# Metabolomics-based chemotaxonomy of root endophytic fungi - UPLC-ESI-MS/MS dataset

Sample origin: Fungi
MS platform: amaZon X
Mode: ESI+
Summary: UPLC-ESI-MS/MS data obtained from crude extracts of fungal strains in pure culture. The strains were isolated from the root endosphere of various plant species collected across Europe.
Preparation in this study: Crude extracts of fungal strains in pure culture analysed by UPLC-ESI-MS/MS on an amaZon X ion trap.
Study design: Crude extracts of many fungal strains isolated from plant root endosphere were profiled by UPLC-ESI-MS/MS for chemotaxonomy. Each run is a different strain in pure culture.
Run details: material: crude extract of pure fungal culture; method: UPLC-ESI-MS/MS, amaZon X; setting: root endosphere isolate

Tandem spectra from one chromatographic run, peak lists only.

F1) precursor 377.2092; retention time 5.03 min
|| M/Z || Intensity ||
|| 133.1718 || 152 ||
|| 183.0673 || 211 ||
|| 195.0639 || 147 ||
|| 214.0337 || 147 ||
|| 251.1105 || 266 ||
|| 288.1081 || 154 ||
|| 331.1888 || 173 ||
|| 332.1852 || 308 ||
|| 340.2476 || 189 ||
|| 341.0740 || 210 ||
|| 349.1226 || 147 ||
|| 358.0911 || 925 ||
|| 359.1356 || 999 ||
|| 360.1030 || 301 ||

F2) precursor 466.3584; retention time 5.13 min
|| M/Z || Intensity ||
|| 270.0786 || 260 ||
|| 282.1056 || 233 ||
|| 304.0703 || 221 ||
|| 316.0827 || 128 ||
|| 322.0898 || 570 ||
|| 364.1349 || 465 ||
|| 378.0934 || 145 ||
|| 382.1216 || 999 ||
|| 383.1598 || 199 ||
|| 396.1724 || 238 ||
|| 424.1561 || 161 ||
|| 447.2206 || 140 ||
|| 448.1685 || 828 ||
|| 449.1503 || 271 ||

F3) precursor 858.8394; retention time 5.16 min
|| M/Z || Intensity ||
|| 419.0978 || 77 ||
|| 599.8595 || 80 ||
|| 659.5875 || 80 ||
|| 763.0380 || 96 ||
|| 766.9286 || 89 ||
|| 770.1125 || 77 ||
|| 794.1319 || 145 ||
|| 795.0173 || 119 ||
|| 797.4666 || 161 ||
|| 810.7730 || 78 ||
|| 839.0378 || 174 ||
|| 840.1426 || 124 ||
|| 841.4072 || 999 ||
|| 842.4061 || 439 ||

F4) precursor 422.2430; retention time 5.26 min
|| M/Z || Intensity ||
|| 195.9858 || 64 ||
|| 237.9993 || 129 ||
|| 239.9634 || 156 ||
|| 255.9745 || 149 ||
|| 334.0309 || 147 ||
|| 334.9984 || 49 ||
|| 336.0170 || 42 ||
|| 336.9756 || 103 ||
|| 337.9990 || 53 ||
|| 378.0529 || 101 ||
|| 379.0746 || 142 ||
|| 379.6853 || 48 ||
|| 380.0558 || 999 ||
|| 381.0418 || 145 ||

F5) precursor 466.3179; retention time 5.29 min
|| M/Z || Intensity ||
|| 334.1651 || 315 ||
|| 378.0529 || 228 ||
|| 382.1588 || 349 ||
|| 419.0540 || 210 ||
|| 420.0403 || 791 ||
|| 421.1105 || 321 ||
|| 422.1089 || 446 ||
|| 429.0648 || 199 ||
|| 430.2022 || 227 ||
|| 431.1049 || 216 ||
|| 447.0821 || 999 ||
|| 448.1417 || 804 ||
|| 449.1177 || 669 ||
|| 450.1544 || 277 ||

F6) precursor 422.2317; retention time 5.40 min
|| M/Z || Intensity ||
|| 239.9747 || 151 ||
|| 255.9608 || 180 ||
|| 269.0529 || 194 ||
|| 333.1319 || 149 ||
|| 334.0757 || 185 ||
|| 363.0552 || 146 ||
|| 377.1298 || 310 ||
|| 378.1519 || 238 ||
|| 380.1017 || 999 ||
|| 381.0555 || 220 ||
|| 402.1811 || 154 ||
|| 403.1214 || 388 ||
|| 404.1545 || 264 ||
|| 405.1470 || 297 ||

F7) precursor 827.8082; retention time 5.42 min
|| M/Z || Intensity ||
|| 291.1101 || 350 ||
|| 292.1129 || 31 ||
|| 557.1508 || 24 ||
|| 559.1844 || 999 ||
|| 560.1915 || 335 ||
|| 561.1476 || 37 ||

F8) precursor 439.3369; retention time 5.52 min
|| M/Z || Intensity ||
|| 207.0951 || 87 ||
|| 287.1389 || 105 ||
|| 289.1342 || 275 ||
|| 305.0862 || 87 ||
|| 315.0992 || 194 ||
|| 333.0891 || 999 ||
|| 334.0717 || 188 ||
|| 351.0847 || 810 ||
|| 352.0981 || 195 ||
|| 369.0911 || 399 ||
|| 403.1244 || 657 ||
|| 404.1161 || 191 ||
|| 421.1378 || 862 ||
|| 422.0890 || 130 ||

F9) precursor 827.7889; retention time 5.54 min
|| M/Z || Intensity ||
|| 291.0775 || 310 ||
|| 292.0753 || 38 ||
|| 402.1264 || 24 ||
|| 417.1009 || 30 ||
|| 418.1433 || 24 ||
|| 431.1454 || 73 ||
|| 432.1446 || 25 ||
|| 433.1357 || 22 ||
|| 461.1566 || 53 ||
|| 557.1344 || 24 ||
|| 559.2134 || 999 ||
|| 560.1847 || 195 ||
|| 561.1759 || 32 ||
|| 808.9396 || 22 ||

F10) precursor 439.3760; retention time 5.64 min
|| M/Z || Intensity ||
|| 289.0458 || 125 ||
|| 305.1145 || 95 ||
|| 315.0891 || 78 ||
|| 333.0930 || 709 ||
|| 334.0728 || 167 ||
|| 351.0851 || 539 ||
|| 369.1097 || 275 ||
|| 377.1898 || 82 ||
|| 403.1224 || 500 ||
|| 404.1317 || 150 ||
|| 420.1472 || 165 ||
|| 421.1279 || 999 ||
|| 422.1621 || 198 ||
|| 429.7750 || 80 ||

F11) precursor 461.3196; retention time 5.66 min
|| M/Z || Intensity ||
|| 265.0349 || 239 ||
|| 317.0263 || 39 ||
|| 330.2046 || 68 ||
|| 349.0771 || 47 ||
|| 377.0899 || 43 ||
|| 400.1882 || 42 ||
|| 425.0293 || 46 ||
|| 426.1487 || 50 ||
|| 433.3203 || 40 ||
|| 442.1957 || 189 ||
|| 442.8382 || 52 ||
|| 443.1869 || 260 ||
|| 444.2559 || 357 ||
|| 445.1893 || 999 ||

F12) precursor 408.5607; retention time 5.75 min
|| M/Z || Intensity ||
|| 273.0595 || 97 ||
|| 275.0579 || 120 ||
|| 291.0439 || 99 ||
|| 301.0510 || 282 ||
|| 302.0449 || 93 ||
|| 303.1255 || 77 ||
|| 319.0875 || 999 ||
|| 320.0566 || 227 ||
|| 337.0840 || 410 ||
|| 338.0962 || 56 ||
|| 345.1047 || 121 ||
|| 389.1210 || 560 ||
|| 390.1128 || 216 ||
|| 391.1136 || 142 ||

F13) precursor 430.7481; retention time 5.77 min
|| M/Z || Intensity ||
|| 219.0165 || 121 ||
|| 233.0568 || 999 ||
|| 234.9957 || 134 ||
|| 251.1334 || 123 ||
|| 341.0721 || 874 ||
|| 343.0790 || 350 ||
|| 371.1943 || 152 ||
|| 384.3451 || 147 ||
|| 411.1850 || 676 ||
|| 412.2680 || 391 ||
|| 413.1741 || 322 ||
|| 414.1424 || 264 ||
|| 414.2955 || 130 ||
|| 415.1199 || 131 ||

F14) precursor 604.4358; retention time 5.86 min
|| M/Z || Intensity ||
|| 248.0979 || 166 ||
|| 290.0827 || 999 ||
|| 360.1424 || 952 ||
|| 362.1161 || 128 ||
|| 492.1635 || 371 ||
|| 493.1374 || 188 ||
|| 516.1501 || 125 ||
|| 560.2317 || 219 ||
|| 569.1506 || 160 ||
|| 585.0420 || 448 ||
|| 585.2706 || 208 ||
|| 586.1493 || 544 ||
|| 587.0829 || 287 ||
|| 587.9146 || 152 ||

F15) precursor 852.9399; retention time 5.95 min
|| M/Z || Intensity ||
|| 380.1615 || 38 ||
|| 398.2949 || 258 ||
|| 399.3237 || 57 ||
|| 560.2712 || 33 ||
|| 706.4214 || 999 ||
|| 706.8005 || 30 ||
|| 707.4180 || 410 ||
|| 708.4474 || 119 ||

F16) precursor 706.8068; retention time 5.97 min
|| M/Z || Intensity ||
|| 346.9593 || 36 ||
|| 377.8046 || 24 ||
|| 380.2635 || 66 ||
|| 381.3914 || 33 ||
|| 398.3254 || 568 ||
|| 399.3039 || 177 ||
|| 560.3451 || 999 ||
|| 561.2939 || 340 ||
|| 562.2712 || 23 ||
|| 675.2758 || 22 ||

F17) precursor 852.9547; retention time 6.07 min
|| M/Z || Intensity ||
|| 398.3141 || 204 ||
|| 399.3261 || 57 ||
|| 560.3433 || 27 ||
|| 706.4363 || 999 ||
|| 707.4047 || 441 ||
|| 708.3867 || 92 ||
|| 850.4832 || 49 ||

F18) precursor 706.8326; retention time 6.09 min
|| M/Z || Intensity ||
|| 253.1368 || 21 ||
|| 366.3830 || 23 ||
|| 380.2248 || 74 ||
|| 381.3596 || 42 ||
|| 398.3049 || 607 ||
|| 399.2992 || 157 ||
|| 400.4856 || 22 ||
|| 560.3369 || 999 ||
|| 561.3470 || 416 ||
|| 562.2257 || 52 ||
|| 562.4124 || 40 ||
|| 593.1465 || 27 ||
|| 593.8480 || 26 ||
|| 642.8434 || 26 ||

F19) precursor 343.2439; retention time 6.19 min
|| M/Z || Intensity ||
|| 108.0520 || 358 ||
|| 141.1490 || 355 ||
|| 226.1148 || 430 ||
|| 253.9908 || 345 ||
|| 282.9324 || 999 ||
|| 283.0600 || 428 ||
|| 288.1158 || 428 ||
|| 298.0116 || 347 ||
|| 305.1213 || 642 ||
|| 307.2153 || 424 ||
|| 323.1205 || 722 ||
|| 324.0352 || 671 ||
|| 325.1601 || 628 ||
|| 326.1920 || 798 ||

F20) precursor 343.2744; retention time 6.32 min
|| M/Z || Intensity ||
|| 197.0732 || 377 ||
|| 243.0711 || 236 ||
|| 251.0991 || 232 ||
|| 267.1290 || 291 ||
|| 293.1872 || 324 ||
|| 299.0823 || 277 ||
|| 301.1369 || 245 ||
|| 311.1140 || 245 ||
|| 323.2407 || 637 ||
|| 324.2035 || 739 ||
|| 325.0809 || 999 ||
|| 325.2314 || 266 ||
|| 326.1999 || 295 ||
|| 327.7097 || 234 ||

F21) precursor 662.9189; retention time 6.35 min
|| M/Z || Intensity ||
|| 419.1733 || 922 ||
|| 420.1528 || 249 ||
|| 448.1015 || 167 ||
|| 495.2803 || 282 ||
|| 530.2600 || 200 ||
|| 532.2696 || 392 ||
|| 551.2495 || 999 ||
|| 552.2734 || 283 ||
|| 607.3636 || 538 ||
|| 608.2878 || 183 ||
|| 643.1974 || 372 ||
|| 644.2516 || 509 ||
|| 645.2164 || 228 ||
|| 646.2585 || 277 ||

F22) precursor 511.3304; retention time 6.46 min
|| M/Z || Intensity ||
|| 421.0961 || 225 ||
|| 439.2970 || 228 ||
|| 446.9633 || 258 ||
|| 466.2284 || 225 ||
|| 467.1749 || 448 ||
|| 468.2236 || 201 ||
|| 474.0775 || 288 ||
|| 475.1920 || 439 ||
|| 491.9668 || 335 ||
|| 492.1854 || 722 ||
|| 492.3803 || 346 ||
|| 493.2113 || 999 ||
|| 494.1420 || 835 ||
|| 495.1715 || 654 ||

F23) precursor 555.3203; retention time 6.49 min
|| M/Z || Intensity ||
|| 411.1177 || 232 ||
|| 469.0530 || 178 ||
|| 479.1899 || 243 ||
|| 480.4913 || 180 ||
|| 510.2047 || 183 ||
|| 511.1427 || 430 ||
|| 512.2284 || 220 ||
|| 526.1582 || 206 ||
|| 535.3101 || 273 ||
|| 536.1757 || 585 ||
|| 537.2189 || 999 ||
|| 538.2059 || 760 ||
|| 539.0543 || 266 ||
|| 539.3003 || 436 ||

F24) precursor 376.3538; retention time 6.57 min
|| M/Z || Intensity ||
|| 224.0938 || 191 ||
|| 226.1558 || 273 ||
|| 242.1506 || 281 ||
|| 246.1053 || 303 ||
|| 270.0887 || 285 ||
|| 271.1134 || 117 ||
|| 274.0972 || 184 ||
|| 288.0961 || 95 ||
|| 304.0941 || 98 ||
|| 330.1863 || 115 ||
|| 340.1732 || 796 ||
|| 341.1464 || 207 ||
|| 358.2063 || 999 ||
|| 359.1577 || 242 ||

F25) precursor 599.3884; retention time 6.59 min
|| M/Z || Intensity ||
|| 381.3526 || 311 ||
|| 382.2424 || 275 ||
|| 466.2217 || 561 ||
|| 467.1440 || 291 ||
|| 538.1331 || 282 ||
|| 555.2231 || 496 ||
|| 562.2030 || 403 ||
|| 564.1317 || 281 ||
|| 567.1301 || 274 ||
|| 580.0424 || 477 ||
|| 580.2543 || 682 ||
|| 581.1664 || 999 ||
|| 582.1662 || 597 ||
|| 583.0417 || 395 ||

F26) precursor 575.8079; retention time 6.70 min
|| M/Z || Intensity ||
|| 211.1467 || 216 ||
|| 213.1328 || 427 ||
|| 251.1589 || 569 ||
|| 269.2197 || 278 ||
|| 309.2152 || 142 ||
|| 377.2521 || 619 ||
|| 395.2838 || 379 ||
|| 397.3094 || 166 ||
|| 413.2691 || 146 ||
|| 442.1998 || 189 ||
|| 477.2621 || 169 ||
|| 557.2336 || 999 ||
|| 558.2491 || 415 ||
|| 559.3561 || 238 ||

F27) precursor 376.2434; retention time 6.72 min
|| M/Z || Intensity ||
|| 242.0756 || 294 ||
|| 243.1458 || 293 ||
|| 246.1283 || 297 ||
|| 251.1503 || 221 ||
|| 255.1208 || 239 ||
|| 314.1202 || 227 ||
|| 315.1797 || 217 ||
|| 340.0018 || 398 ||
|| 341.1539 || 714 ||
|| 356.2132 || 298 ||
|| 357.1439 || 645 ||
|| 358.1725 || 999 ||
|| 359.2050 || 643 ||
|| 366.1517 || 489 ||

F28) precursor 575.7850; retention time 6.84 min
|| M/Z || Intensity ||
|| 379.1935 || 308 ||
|| 395.2422 || 349 ||
|| 397.3283 || 531 ||
|| 445.1795 || 347 ||
|| 512.1941 || 320 ||
|| 540.2043 || 369 ||
|| 544.3257 || 388 ||
|| 547.2773 || 285 ||
|| 556.1323 || 648 ||
|| 556.4516 || 283 ||
|| 557.1812 || 999 ||
|| 558.1089 || 743 ||
|| 558.3933 || 277 ||
|| 559.2483 || 950 ||

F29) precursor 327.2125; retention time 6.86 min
|| M/Z || Intensity ||
|| 217.0725 || 57 ||
|| 227.0783 || 50 ||
|| 239.1265 || 81 ||
|| 253.0850 || 53 ||
|| 263.1330 || 387 ||
|| 264.1629 || 46 ||
|| 271.0925 || 77 ||
|| 279.1593 || 37 ||
|| 281.1555 || 412 ||
|| 291.1699 || 60 ||
|| 299.2333 || 95 ||
|| 307.2193 || 47 ||
|| 309.1612 || 999 ||
|| 310.1004 || 126 ||

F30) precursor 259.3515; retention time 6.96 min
|| M/Z || Intensity ||
|| 103.0118 || 59 ||
|| 111.9881 || 65 ||
|| 121.1195 || 55 ||
|| 141.0838 || 122 ||
|| 142.1010 || 57 ||
|| 149.1145 || 97 ||
|| 156.1821 || 308 ||
|| 166.1582 || 95 ||
|| 167.0870 || 93 ||
|| 184.1550 || 999 ||
|| 199.1574 || 360 ||
|| 210.1672 || 170 ||
|| 227.1608 || 343 ||
|| 251.1781 || 56 ||

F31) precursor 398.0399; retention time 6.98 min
|| M/Z || Intensity ||
|| 157.0961 || 293 ||
|| 237.1219 || 246 ||
|| 299.0151 || 315 ||
|| 311.1286 || 398 ||
|| 327.0872 || 379 ||
|| 360.1987 || 308 ||
|| 361.1740 || 299 ||
|| 378.1265 || 499 ||
|| 379.1888 || 999 ||
|| 380.0527 || 526 ||
|| 380.2408 || 371 ||
|| 381.1674 || 379 ||
|| 383.2521 || 289 ||
|| 396.3877 || 282 ||

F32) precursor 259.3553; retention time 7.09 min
|| M/Z || Intensity ||
|| 117.0528 || 195 ||
|| 141.0401 || 233 ||
|| 144.1466 || 166 ||
|| 149.0817 || 145 ||
|| 156.1695 || 721 ||
|| 167.1611 || 181 ||
|| 184.1331 || 999 ||
|| 186.1552 || 228 ||
|| 187.0670 || 253 ||
|| 199.1600 || 749 ||
|| 227.1519 || 136 ||
|| 230.0480 || 175 ||
|| 239.1153 || 549 ||
|| 240.0066 || 390 ||

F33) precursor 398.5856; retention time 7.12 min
|| M/Z || Intensity ||
|| 171.0235 || 292 ||
|| 255.1685 || 376 ||
|| 269.1570 || 280 ||
|| 295.2755 || 273 ||
|| 335.1720 || 259 ||
|| 353.1717 || 383 ||
|| 354.1901 || 320 ||
|| 355.1476 || 573 ||
|| 361.2872 || 405 ||
|| 367.2062 || 252 ||
|| 379.1783 || 928 ||
|| 379.9996 || 346 ||
|| 380.2984 || 717 ||
|| 381.1907 || 999 ||

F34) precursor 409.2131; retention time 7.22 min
|| M/Z || Intensity ||
|| 225.1500 || 28 ||
|| 389.2303 || 137 ||
|| 390.2565 || 62 ||
|| 391.2032 || 999 ||
|| 392.2491 || 284 ||

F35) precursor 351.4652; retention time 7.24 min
|| M/Z || Intensity ||
|| 133.0760 || 179 ||
|| 135.1101 || 151 ||
|| 157.1383 || 169 ||
|| 161.1152 || 457 ||
|| 175.1320 || 292 ||
|| 185.1073 || 165 ||
|| 189.0777 || 158 ||
|| 217.1235 || 180 ||
|| 231.1356 || 202 ||
|| 241.1602 || 525 ||
|| 259.1691 || 999 ||
|| 277.1547 || 649 ||
|| 332.1811 || 371 ||
|| 333.2158 || 289 ||

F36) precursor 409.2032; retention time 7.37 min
|| M/Z || Intensity ||
|| 223.0844 || 104 ||
|| 225.1394 || 442 ||
|| 265.1068 || 337 ||
|| 269.0883 || 133 ||
|| 295.1490 || 126 ||
|| 321.1830 || 109 ||
|| 351.1633 || 86 ||
|| 371.2682 || 140 ||
|| 373.1629 || 109 ||
|| 379.2118 || 252 ||
|| 389.2539 || 999 ||
|| 390.2297 || 326 ||
|| 391.2196 || 930 ||
|| 392.2745 || 165 ||

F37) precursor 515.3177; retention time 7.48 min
|| M/Z || Intensity ||
|| 295.0729 || 212 ||
|| 385.2172 || 287 ||
|| 387.1838 || 373 ||
|| 389.1794 || 999 ||
|| 390.2076 || 355 ||
|| 399.1848 || 203 ||
|| 478.2635 || 193 ||
|| 480.1891 || 205 ||
|| 482.2066 || 250 ||
|| 485.3192 || 195 ||
|| 496.2748 || 680 ||
|| 497.2356 || 474 ||
|| 498.2906 || 459 ||
|| 499.2572 || 227 ||

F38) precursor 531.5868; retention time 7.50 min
|| M/Z || Intensity ||
|| 331.2239 || 105 ||
|| 347.2252 || 822 ||
|| 348.2348 || 189 ||
|| 412.2709 || 133 ||
|| 430.2863 || 246 ||
|| 431.2887 || 100 ||
|| 494.2847 || 141 ||
|| 501.2972 || 999 ||
|| 502.3538 || 295 ||
|| 503.3033 || 197 ||
|| 512.2714 || 457 ||
|| 513.2855 || 428 ||
|| 514.2499 || 305 ||
|| 515.2847 || 281 ||

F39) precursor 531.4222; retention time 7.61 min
|| M/Z || Intensity ||
|| 293.1362 || 381 ||
|| 345.2050 || 999 ||
|| 347.1932 || 172 ||
|| 390.2353 || 186 ||
|| 430.2311 || 349 ||
|| 494.2392 || 165 ||
|| 501.2752 || 465 ||
|| 502.3658 || 209 ||
|| 503.3113 || 331 ||
|| 511.2865 || 187 ||
|| 512.2645 || 489 ||
|| 513.2894 || 834 ||
|| 514.3088 || 435 ||
|| 515.2864 || 328 ||

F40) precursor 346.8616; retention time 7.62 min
|| M/Z || Intensity ||
|| 225.1545 || 165 ||
|| 227.1240 || 168 ||
|| 229.0648 || 180 ||
|| 239.1275 || 166 ||
|| 241.0192 || 142 ||
|| 257.0890 || 999 ||
|| 269.0964 || 157 ||
|| 275.1051 || 214 ||
|| 283.1705 || 221 ||
|| 309.1522 || 224 ||
|| 311.1620 || 585 ||
|| 327.1628 || 645 ||
|| 328.1071 || 192 ||
|| 329.1323 || 602 ||

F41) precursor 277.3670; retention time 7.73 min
|| M/Z || Intensity ||
|| 121.1253 || 403 ||
|| 135.1528 || 282 ||
|| 145.0989 || 188 ||
|| 147.0832 || 245 ||
|| 149.0997 || 653 ||
|| 161.0539 || 255 ||
|| 163.1002 || 406 ||
|| 171.0564 || 189 ||
|| 185.1256 || 191 ||
|| 207.1331 || 196 ||
|| 221.1049 || 259 ||
|| 235.1521 || 286 ||
|| 241.1765 || 474 ||
|| 259.1962 || 999 ||

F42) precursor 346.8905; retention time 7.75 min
|| M/Z || Intensity ||
|| 255.0950 || 80 ||
|| 257.0913 || 182 ||
|| 267.1571 || 89 ||
|| 273.1405 || 60 ||
|| 281.1676 || 96 ||
|| 283.1681 || 57 ||
|| 285.1374 || 57 ||
|| 291.1933 || 61 ||
|| 309.1562 || 432 ||
|| 310.1615 || 129 ||
|| 311.1287 || 106 ||
|| 327.1611 || 999 ||
|| 328.1634 || 181 ||
|| 329.1775 || 165 ||

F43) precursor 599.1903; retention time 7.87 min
|| M/Z || Intensity ||
|| 303.1241 || 369 ||
|| 348.0736 || 999 ||
|| 349.1626 || 394 ||
|| 350.1747 || 617 ||
|| 472.3226 || 330 ||
|| 511.0963 || 330 ||
|| 537.1833 || 550 ||
|| 555.2162 || 722 ||
|| 563.1411 || 448 ||
|| 564.0094 || 370 ||
|| 566.9913 || 567 ||
|| 580.0753 || 535 ||
|| 581.2456 || 769 ||
|| 582.2957 || 682 ||

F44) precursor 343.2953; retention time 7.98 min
|| M/Z || Intensity ||
|| 229.0924 || 23 ||
|| 240.1847 || 999 ||
|| 241.1491 || 42 ||
|| 283.1524 || 31 ||
|| 284.0875 || 25 ||
|| 296.1729 || 30 ||
|| 298.2021 || 74 ||
|| 300.2121 || 85 ||
|| 308.1514 || 51 ||
|| 323.1910 || 93 ||
|| 324.2016 || 180 ||
|| 325.0371 || 81 ||
|| 325.2676 || 37 ||
|| 326.1958 || 139 ||

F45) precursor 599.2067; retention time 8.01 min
|| M/Z || Intensity ||
|| 400.0628 || 233 ||
|| 439.2056 || 195 ||
|| 467.1764 || 251 ||
|| 482.3264 || 243 ||
|| 515.2940 || 223 ||
|| 555.1616 || 321 ||
|| 563.2959 || 292 ||
|| 564.2063 || 201 ||
|| 565.1551 || 247 ||
|| 579.2191 || 714 ||
|| 580.2460 || 999 ||
|| 581.2281 || 556 ||
|| 582.1057 || 459 ||
|| 583.3018 || 267 ||

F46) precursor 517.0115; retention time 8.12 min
|| M/Z || Intensity ||
|| 347.1983 || 170 ||
|| 348.1440 || 70 ||
|| 356.2294 || 109 ||
|| 375.2156 || 65 ||
|| 389.1695 || 157 ||
|| 431.2185 || 119 ||
|| 479.2914 || 208 ||
|| 481.1872 || 78 ||
|| 483.1969 || 131 ||
|| 485.3898 || 71 ||
|| 497.3194 || 999 ||
|| 498.2903 || 353 ||
|| 499.2756 || 350 ||
|| 500.2678 || 213 ||

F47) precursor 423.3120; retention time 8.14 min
|| M/Z || Intensity ||
|| 195.0640 || 508 ||
|| 251.1126 || 999 ||
|| 252.0781 || 116 ||
|| 267.0506 || 209 ||
|| 307.1894 || 116 ||
|| 324.3794 || 362 ||
|| 335.1395 || 615 ||
|| 337.1611 || 127 ||
|| 377.2360 || 124 ||
|| 389.2261 || 183 ||
|| 403.2393 || 310 ||
|| 404.2780 || 230 ||
|| 405.2238 || 968 ||
|| 406.2599 || 303 ||

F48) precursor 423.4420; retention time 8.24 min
|| M/Z || Intensity ||
|| 195.0049 || 194 ||
|| 222.9464 || 216 ||
|| 240.1290 || 191 ||
|| 251.0150 || 229 ||
|| 263.0356 || 237 ||
|| 276.1157 || 254 ||
|| 295.1871 || 999 ||
|| 309.3685 || 323 ||
|| 351.1365 || 800 ||
|| 369.0063 || 462 ||
|| 405.2579 || 375 ||
|| 406.2115 || 268 ||
|| 407.2979 || 262 ||
|| 412.2408 || 254 ||

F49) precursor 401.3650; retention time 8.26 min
|| M/Z || Intensity ||
|| 129.0436 || 135 ||
|| 183.0938 || 92 ||
|| 201.0650 || 999 ||
|| 202.0522 || 93 ||
|| 255.1343 || 40 ||
|| 311.0751 || 214 ||
|| 312.0529 || 49 ||
|| 328.2868 || 22 ||
|| 328.7959 || 98 ||
|| 329.1036 || 320 ||
|| 329.8748 || 31 ||
|| 364.1981 || 29 ||
|| 383.1761 || 108 ||
|| 384.1041 || 26 ||

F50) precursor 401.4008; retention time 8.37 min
|| M/Z || Intensity ||
|| 129.1202 || 65 ||
|| 183.0454 || 118 ||
|| 201.0901 || 999 ||
|| 212.0549 || 59 ||
|| 311.1442 || 222 ||
|| 328.6532 || 52 ||
|| 329.0836 || 404 ||
|| 329.7664 || 59 ||
|| 340.2017 || 73 ||
|| 342.2755 || 98 ||
|| 343.2410 || 55 ||
|| 382.1836 || 101 ||
|| 383.2233 || 530 ||
|| 384.1899 || 101 ||

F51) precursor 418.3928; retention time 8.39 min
|| M/Z || Intensity ||
|| 316.9953 || 22 ||
|| 328.9601 || 22 ||
|| 355.1780 || 31 ||
|| 381.2102 || 32 ||
|| 382.2648 || 35 ||
|| 383.2060 || 278 ||
|| 384.1625 || 25 ||
|| 399.2082 || 138 ||
|| 400.2720 || 109 ||
|| 401.1897 || 999 ||
|| 401.7467 || 26 ||
|| 402.1559 || 95 ||

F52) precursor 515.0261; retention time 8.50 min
|| M/Z || Intensity ||
|| 236.1650 || 48 ||
|| 293.1443 || 49 ||
|| 343.1924 || 42 ||
|| 346.1599 || 37 ||
|| 431.2593 || 101 ||
|| 432.2689 || 27 ||
|| 478.3072 || 40 ||
|| 483.2084 || 39 ||
|| 484.2819 || 30 ||
|| 485.2810 || 32 ||
|| 495.3548 || 715 ||
|| 496.3503 || 999 ||
|| 497.3197 || 432 ||
|| 498.2408 || 108 ||

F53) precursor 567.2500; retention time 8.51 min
|| M/Z || Intensity ||
|| 369.0970 || 192 ||
|| 370.0685 || 70 ||
|| 395.1327 || 185 ||
|| 403.1863 || 77 ||
|| 413.2526 || 64 ||
|| 423.3038 || 82 ||
|| 520.0463 || 85 ||
|| 531.0603 || 782 ||
|| 532.0367 || 457 ||
|| 533.0663 || 115 ||
|| 547.3584 || 64 ||
|| 548.1387 || 118 ||
|| 549.0618 || 999 ||
|| 550.1519 || 478 ||

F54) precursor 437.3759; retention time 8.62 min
|| M/Z || Intensity ||
|| 228.1821 || 76 ||
|| 259.0599 || 51 ||
|| 303.0640 || 999 ||
|| 304.0494 || 134 ||
|| 350.1339 || 43 ||
|| 377.2162 || 58 ||
|| 391.2507 || 66 ||
|| 407.1945 || 75 ||
|| 416.8777 || 34 ||
|| 417.1363 || 43 ||
|| 418.1695 || 108 ||
|| 418.9984 || 43 ||
|| 419.2303 || 88 ||
|| 421.2108 || 44 ||

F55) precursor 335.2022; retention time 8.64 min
|| M/Z || Intensity ||
|| 123.1163 || 111 ||
|| 157.1356 || 63 ||
|| 193.0797 || 129 ||
|| 207.1126 || 498 ||
|| 217.1244 || 43 ||
|| 229.1780 || 51 ||
|| 250.1131 || 50 ||
|| 250.9480 || 80 ||
|| 273.1934 || 53 ||
|| 287.1849 || 42 ||
|| 315.1649 || 201 ||
|| 317.1798 || 999 ||
|| 318.2339 || 116 ||
|| 320.9752 || 63 ||

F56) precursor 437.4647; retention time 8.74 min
|| M/Z || Intensity ||
|| 283.1687 || 76 ||
|| 303.0670 || 999 ||
|| 304.0050 || 113 ||
|| 335.1223 || 54 ||
|| 351.2672 || 75 ||
|| 366.2748 || 64 ||
|| 375.4594 || 88 ||
|| 378.2429 || 161 ||
|| 403.1961 || 66 ||
|| 418.3229 || 70 ||
|| 419.3093 || 196 ||
|| 420.2392 || 76 ||
|| 421.0990 || 85 ||
|| 421.3607 || 91 ||

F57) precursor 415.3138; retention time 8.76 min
|| M/Z || Intensity ||
|| 117.0699 || 52 ||
|| 119.1154 || 999 ||
|| 120.1550 || 91 ||
|| 127.0779 || 50 ||
|| 133.0245 || 156 ||
|| 247.0740 || 64 ||
|| 259.0253 || 68 ||
|| 277.0608 || 145 ||
|| 279.0739 || 40 ||
|| 295.0419 || 340 ||
|| 395.2709 || 137 ||
|| 396.2687 || 72 ||
|| 397.1883 || 231 ||
|| 398.2755 || 45 ||

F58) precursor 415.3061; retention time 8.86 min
|| M/Z || Intensity ||
|| 119.1029 || 999 ||
|| 127.0578 || 95 ||
|| 133.0459 || 216 ||
|| 246.9003 || 93 ||
|| 277.0419 || 66 ||
|| 279.1586 || 50 ||
|| 295.0211 || 273 ||
|| 370.1133 || 59 ||
|| 380.2945 || 58 ||
|| 391.9675 || 59 ||
|| 395.2650 || 217 ||
|| 396.2270 || 169 ||
|| 397.2166 || 260 ||
|| 398.1826 || 83 ||

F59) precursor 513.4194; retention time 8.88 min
|| M/Z || Intensity ||
|| 236.0896 || 58 ||
|| 251.1188 || 104 ||
|| 277.1516 || 104 ||
|| 278.1871 || 61 ||
|| 343.1206 || 80 ||
|| 387.1543 || 999 ||
|| 388.1073 || 99 ||
|| 478.2309 || 126 ||
|| 493.9917 || 64 ||
|| 494.2831 || 203 ||
|| 495.2838 || 321 ||
|| 496.2473 || 255 ||
|| 496.4690 || 119 ||
|| 497.3257 || 154 ||

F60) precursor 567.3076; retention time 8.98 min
|| M/Z || Intensity ||
|| 367.1064 || 52 ||
|| 368.2022 || 51 ||
|| 487.1110 || 56 ||
|| 508.0714 || 48 ||
|| 522.1311 || 53 ||
|| 524.1459 || 57 ||
|| 531.0925 || 721 ||
|| 532.0264 || 209 ||
|| 547.3990 || 55 ||
|| 548.0676 || 102 ||
|| 548.2891 || 48 ||
|| 549.0725 || 999 ||
|| 550.0677 || 299 ||
|| 550.2465 || 52 ||
